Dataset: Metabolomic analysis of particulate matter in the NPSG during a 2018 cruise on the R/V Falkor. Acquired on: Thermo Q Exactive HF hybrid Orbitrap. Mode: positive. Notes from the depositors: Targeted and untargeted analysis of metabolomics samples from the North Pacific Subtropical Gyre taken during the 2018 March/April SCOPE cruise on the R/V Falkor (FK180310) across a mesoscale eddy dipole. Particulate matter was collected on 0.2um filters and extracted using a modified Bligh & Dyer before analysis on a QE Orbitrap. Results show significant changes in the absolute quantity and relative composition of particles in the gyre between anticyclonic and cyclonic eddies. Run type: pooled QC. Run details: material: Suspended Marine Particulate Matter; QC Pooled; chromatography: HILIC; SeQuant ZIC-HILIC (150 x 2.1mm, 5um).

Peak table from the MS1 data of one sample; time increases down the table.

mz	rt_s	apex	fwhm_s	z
513.893	793	7.7e4	22	-
120.957	793	7.3e4	20	-
262.034	793	7.1e4	38	-
373.898	793	6.8e4	35	-
551.873	793	6.8e4	18	-
826.885	793	5.6e4	12	-
570.833	793	5.2e4	17	-
177.091	793	5.0e4	33	-
709.994	794	2.4e5	12	-
235.950	794	2.0e5	25	-
179.010	794	1.5e5	24	-
199.097	794	1.4e5	449	-
241.004	794	1.3e5	24	-
103.051	794	1.3e5	26	-
135.032	794	1.2e5	19	-
398.910	794	1.1e5	35	-
598.893	794	9.5e4	15	-
198.040	794	8.4e4	49	-
498.863	794	8.3e4	26	-
464.877	794	7.9e4	20	-
766.493	794	7.7e4	13	-
364.014	794	7.1e4	14	-
587.872	794	6.1e4	24	-
269.926	794	5.3e4	24	-
584.813	794	5.3e4	15	-
374.932	794	5.1e4	15	-
302.160	794	4.6e4	5	-
700.868	795	1.9e5	25	-
482.966	795	1.8e5	20	-
585.877	795	1.8e5	24	-
699.908	795	1.4e5	15	-
232.991	795	1.3e5	18	-
368.905	795	1.2e5	22	-
460.983	795	1.1e5	12	-
213.099	795	1.1e5	46	-
134.025	795	8.8e4	20	-
134.027	795	8.0e4	23	-
280.958	795	7.9e4	28	-
177.054	795	6.6e4	39	-
678.887	795	6.0e4	10	-
115.557	795	5.8e4	8	-
183.138	795	5.6e4	56	-
251.916	795	5.2e4	14	-
163.968	795	4.7e4	5	-
279.159	795	4.4e4	7	-
256.263	795	4.3e4	9	-
407.936	796	2.3e5	16	-
711.891	796	2.1e5	17	-
111.039	796	2.0e5	25	-
511.895	796	1.5e5	27	-
708.996	796	1.3e5	12	-
294.938	796	1.3e5	25	-
698.911	796	1.1e5	15	-
702.864	796	1.0e5	22	-
249.020	796	1.0e5	19	-
497.866	796	9.4e4	24	-
765.494	796	9.1e4	15	-
713.888	796	7.0e4	14	-
182.045	796	7.0e4	46	-
625.840	796	6.2e4	15	-
167.154	796	5.5e4	98	-
813.904	796	5.3e4	13	-
827.946	796	5.2e4	15	-
599.956	796	4.3e4	5	-
394.955	797	1.1e5	24	-
483.899	797	1.1e5	18	-
247.025	797	7.3e4	37	-
817.855	797	6.2e4	17	-
345.989	797	5.8e4	13	-
798.823	797	5.0e4	7	-
306.155	797	4.1e4	4	-
436.879	798	7.8e4	36	-
535.895	798	7.0e4	15	-
165.114	798	4.5e4	19	-
95.546	799	6.4e4	86	-
60.058	800	6.9e4	127	-
264.014	800	5.7e4	34	-
205.998	801	4.7e4	21	-
109.076	802	4.2e4	8	-
95.049	804	7.1e4	11	-
225.149	804	5.5e4	27	-
112.084	804	4.7e4	15	-
313.165	804	4.2e4	6	-
165.128	804	4.1e4	19	-
163.968	805	4.4e4	10	-
172.097	805	4.2e4	6	-
338.924	805	4.1e4	5	-
91.543	806	6.2e4	42	-
75.100	806	4.9e4	176	-
209.154	806	4.9e4	21	-
323.948	806	4.8e4	13	-
196.097	806	4.0e4	7	-
178.997	807	6.1e4	25	-
239.164	807	5.0e4	21	-
310.310	807	4.9e4	30	-
195.959	808	1.1e5	36	-
251.985	808	8.7e4	46	-
400.912	808	6.9e4	29	-
322.934	808	6.7e4	44	-
274.274	808	5.3e4	149	-
191.107	808	5.2e4	26	-
137.060	808	4.8e4	83	-
149.060	808	4.7e4	11	-
371.865	808	3.9e4	8	-
207.102	808	3.6e4	11	-
421.902	809	1.8e5	36	-
241.107	809	6.6e4	79	-
258.134	809	5.4e4	170	-
266.006	809	5.2e4	33	-
154.123	809	3.7e4	6	-
379.938	810	8.3e4	44	-
177.091	810	5.5e4	49	-
251.128	810	5.1e4	67	-
95.049	810	7.4e4	15	-
324.943	811	6.3e4	40	-
140.082	811	5.7e4	9	-
277.199	811	4.1e4	6	-
297.898	812	6.2e4	40	-
365.958	813	6.7e4	41	-
206.991	813	6.0e4	44	-
91.030	813	5.4e4	79	-
256.264	813	4.5e4	9	-
142.123	813	4.4e4	18	-
153.127	813	4.4e4	147	-
223.023	813	4.4e4	14	-
149.133	813	3.9e4	4	-
129.091	814	7.8e4	447	-
311.185	814	5.8e4	33	-
408.223	814	4.9e4	335	-
119.069	814	4.0e4	19	-
315.180	814	3.9e4	7	-
281.920	816	2.3e5	44	-
299.931	816	1.0e5	41	-
260.988	816	9.6e4	51	-
240.957	816	9.3e4	25	-
167.071	816	9.1e4	35	-
499.824	816	7.8e4	46	-
475.837	816	6.0e4	26	-
299.149	816	5.7e4	52	-
128.071	816	5.5e4	324	-
287.149	816	5.2e4	13	-
273.133	816	5.1e4	154	-
229.107	816	5.0e4	39	-
153.074	816	4.9e4	185	-
401.869	816	4.8e4	19	-
325.201	816	4.7e4	20	-
249.185	816	4.6e4	5	-
350.181	816	4.2e4	75	-
184.181	816	4.1e4	12	-
141.091	817	2.1e5	600	-
348.967	817	1.9e5	36	1
226.976	817	1.2e5	32	-
286.001	817	9.4e4	44	-
183.953	817	5.6e4	19	-
364.197	817	5.4e4	176	-
302.160	817	5.2e4	257	-
246.134	817	4.5e4	7	-
105.954	817	4.4e4	10	-
231.123	817	4.3e4	10	-
207.138	817	4.1e4	5	-
175.112	817	3.9e4	11	-
242.977	818	2.4e5	35	-
363.960	818	1.7e5	41	1
258.955	818	1.1e5	39	-
228.196	818	1.0e5	668	-
215.164	818	9.6e4	374	-
223.097	818	5.4e4	105	-
179.143	818	5.2e4	216	-
83.050	818	5.1e4	60	-
224.128	818	5.0e4	4	-
279.159	818	3.7e4	5	-
245.139	819	5.1e4	66	-
185.154	819	4.4e4	59	-
275.149	819	3.9e4	9	-
165.064	820	7.0e4	21	-
104.082	820	5.8e4	180	-
131.082	820	4.7e4	5	-
299.981	821	1.1e5	34	-
285.005	821	8.2e4	34	-
327.994	821	5.8e4	30	-
210.113	821	4.7e4	67	-
304.978	821	9.0e4	34	-
244.975	821	6.3e4	56	-
214.144	821	3.6e4	6	-
149.133	822	4.2e4	17	-
201.963	823	8.3e4	34	-
243.978	823	6.3e4	27	-
320.170	823	5.8e4	24	-
286.967	823	5.5e4	25	-
151.148	823	5.4e4	226	-
95.050	824	8.3e4	17	-
316.212	824	5.4e4	181	-
408.259	824	4.2e4	15	-
198.149	824	4.1e4	9	-
207.102	824	4.1e4	12	-
279.159	824	3.9e4	18	-
341.196	826	5.3e4	94	-
113.096	826	4.4e4	123	-
241.155	826	3.9e4	41	-
136.076	826	3.6e4	16	-
187.144	826	3.5e4	7	-
225.980	827	1.0e5	24	-
411.989	827	9.2e4	95	-
420.259	827	6.1e4	124	-
344.916	827	5.7e4	17	-
306.155	827	5.5e4	126	-
473.959	827	5.1e4	16	-
374.217	827	4.6e4	46	-
259.118	827	4.5e4	7	-
338.217	827	4.2e4	60	-
313.143	827	4.1e4	5	-
294.155	827	4.0e4	10	-
242.139	827	4.0e4	44	-
303.902	827	3.9e4	13	-
332.170	827	3.8e4	17	-
96.045	827	3.3e4	14	-
442.884	828	5.0e4	16	-
261.134	828	4.2e4	51	-
203.092	828	3.9e4	6	-
167.143	828	3.8e4	33	-
280.176	828	3.5e4	6	-
106.038	828	3.3e4	6	-
295.191	828	3.2e4	8	-
360.202	829	4.0e4	40	-
141.001	829	3.7e4	20	-
214.144	830	3.8e4	18	-
95.049	832	6.8e4	11	-
110.009	832	3.7e4	15	-
119.069	833	3.6e4	6	-
266.160	834	3.4e4	15	-
163.133	835	3.1e4	10	-
199.181	837	3.0e4	7	-
223.945	838	7.2e4	35	-
97.040	839	3.5e4	7	-
348.238	839	3.4e4	12	-
123.965	839	2.9e4	14	-
282.970	840	1.0e5	42	-
281.936	840	5.3e4	30	-
108.081	840	3.8e4	9	-
192.102	840	3.4e4	15	-
177.055	840	3.4e4	29	-
137.056	840	3.2e4	6	-
217.007	842	3.8e4	6	-
366.212	842	3.8e4	11	-
160.097	842	3.7e4	12	-
241.943	844	5.8e4	37	-
187.144	844	3.4e4	14	-
207.102	844	3.3e4	20	-
112.087	844	3.2e4	10	-
73.077	845	4.9e4	57	-
173.117	845	3.3e4	6	-
195.025	846	9.6e4	52	-
266.160	846	4.0e4	29	-
304.212	846	3.9e4	46	-
179.054	846	3.7e4	7	-
225.149	846	3.6e4	22	-
126.035	846	3.5e4	25	-
410.239	846	3.4e4	8	-
224.037	847	4.9e4	41	-
413.987	848	5.0e4	67	-
153.102	848	3.5e4	17	-
327.180	848	3.4e4	16	-
259.118	848	3.0e4	16	-
273.133	850	4.8e4	218	-
198.040	850	4.3e4	12	-
90.056	850	3.8e4	16	-
130.933	850	3.8e4	17	-
126.091	850	3.6e4	15	-
119.069	850	3.5e4	24	-
149.133	850	3.5e4	31	-
366.212	850	3.5e4	13	-
217.007	850	3.5e4	15	-
184.029	851	9.9e4	273	-
97.040	851	3.9e4	11	-
244.191	851	3.8e4	13	-
207.138	851	3.1e4	6	-
315.180	852	4.5e4	30	-
249.185	852	3.9e4	34	-
232.191	852	3.3e4	12	-
292.139	852	3.2e4	18	-
341.104	853	6.6e4	200	-
207.073	853	5.6e4	45	-
143.067	853	4.3e4	107	-
357.099	853	3.6e4	32	-
348.238	853	3.5e4	16	-
390.212	853	3.3e4	8	-
110.009	853	3.0e4	13	-
189.160	854	5.5e4	19	-
239.164	854	4.6e4	192	-
313.144	854	4.3e4	44	-
311.185	854	4.0e4	36	-
360.238	854	3.6e4	40	-
228.232	854	3.4e4	7	-
274.201	854	3.2e4	16	-
95.050	855	7.6e4	24	-
277.199	855	3.7e4	14	-
227.212	855	3.6e4	27	-
178.123	856	4.1e4	29	-
220.118	856	3.9e4	29	-
198.149	856	3.4e4	17	-
83.086	856	2.9e4	5	-
89.108	857	3.4e4	7	-
108.081	858	4.0e4	28	-
196.097	858	3.6e4	13	-
198.040	858	3.6e4	9	-
192.102	858	3.5e4	9	-
272.150	858	3.1e4	8	-
313.165	858	3.0e4	7	-
95.050	860	8.5e4	6	-
378.249	860	4.5e4	34	-
163.133	860	3.7e4	25	-
173.117	860	3.7e4	23	-
352.980	860	3.5e4	8	-
292.139	860	3.3e4	17	-
290.269	860	3.1e4	28	-
335.189	860	2.9e4	8	-
310.311	861	3.2e4	11	-
144.052	862	4.2e4	46	-
325.201	862	3.9e4	13	-
160.097	862	3.5e4	6	-
123.965	863	4.2e4	25	-
136.076	864	3.9e4	43	-
390.249	864	3.4e4	11	-
179.054	864	3.1e4	8	-
222.149	865	3.8e4	6	-
95.050	866	7.5e4	19	-
173.081	866	5.3e4	343	-
209.154	866	3.9e4	37	-
297.170	866	3.6e4	35	-
142.048	866	3.6e4	5	-
397.973	867	5.0e4	45	-
241.004	867	4.1e4	13	-
287.149	867	3.7e4	6	-
228.160	867	3.6e4	34	-
330.191	867	3.3e4	9	-
224.128	867	3.2e4	18	-
137.133	867	3.0e4	7	-
246.134	868	4.3e4	140	-
89.108	868	3.6e4	19	-
244.935	868	3.3e4	21	-
299.185	868	3.1e4	5	-
228.232	868	3.0e4	5	-
126.035	868	3.0e4	13	-
97.040	868	4.4e4	49	-
133.097	868	4.3e4	17	-
360.202	868	3.9e4	12	-
418.244	868	3.7e4	18	-
256.264	868	3.5e4	5	-
199.181	868	3.4e4	22	-
232.984	868	3.3e4	6	-
112.087	868	2.9e4	7	-
119.069	869	3.9e4	6	-
232.191	870	3.5e4	9	-
152.082	871	4.1e4	52	-
368.098	872	4.0e4	30	-
280.176	873	4.4e4	91	-
251.128	873	4.2e4	63	-
187.144	873	3.7e4	28	-
139.087	873	3.3e4	31	-
272.186	873	3.1e4	11	-
350.217	874	9.5e4	258	-
236.149	874	3.3e4	18	-
327.180	874	3.3e4	15	-
83.050	874	3.3e4	15	-
286.165	874	3.0e4	11	-
231.123	875	5.1e4	57	-
310.311	875	4.0e4	16	-
143.107	875	3.9e4	64	-
264.181	875	3.7e4	45	-
105.954	875	3.6e4	47	-
294.155	875	3.2e4	17	-
227.331	875	3.1e4	5	-
115.095	875	2.9e4	6	-
165.114	876	4.0e4	79	-
303.959	876	3.5e4	15	-
202.108	876	3.1e4	21	-
160.097	876	3.0e4	11	-
96.089	876	3.0e4	5	-
178.123	877	4.3e4	113	-
348.238	877	3.3e4	13	-
253.180	879	3.7e4	25	-
222.149	879	3.0e4	11	-
109.076	879	6.0e4	245	-
241.155	879	3.8e4	53	-
91.543	879	3.4e4	5	-
287.149	879	3.2e4	7	-
232.119	879	3.0e4	10	-
348.968	879	2.9e4	10	-
337.205	880	3.5e4	11	-
175.112	880	2.9e4	7	-
179.054	881	3.2e4	6	-
126.103	884	3.8e4	19	-
142.048	884	3.7e4	11	-
256.264	884	3.2e4	14	-
122.970	884	3.2e4	5	-
308.207	885	4.6e4	102	-
242.139	885	4.1e4	32	-
437.997	885	3.8e4	5	-
272.149	885	3.3e4	21	-
285.133	885	3.0e4	9	-
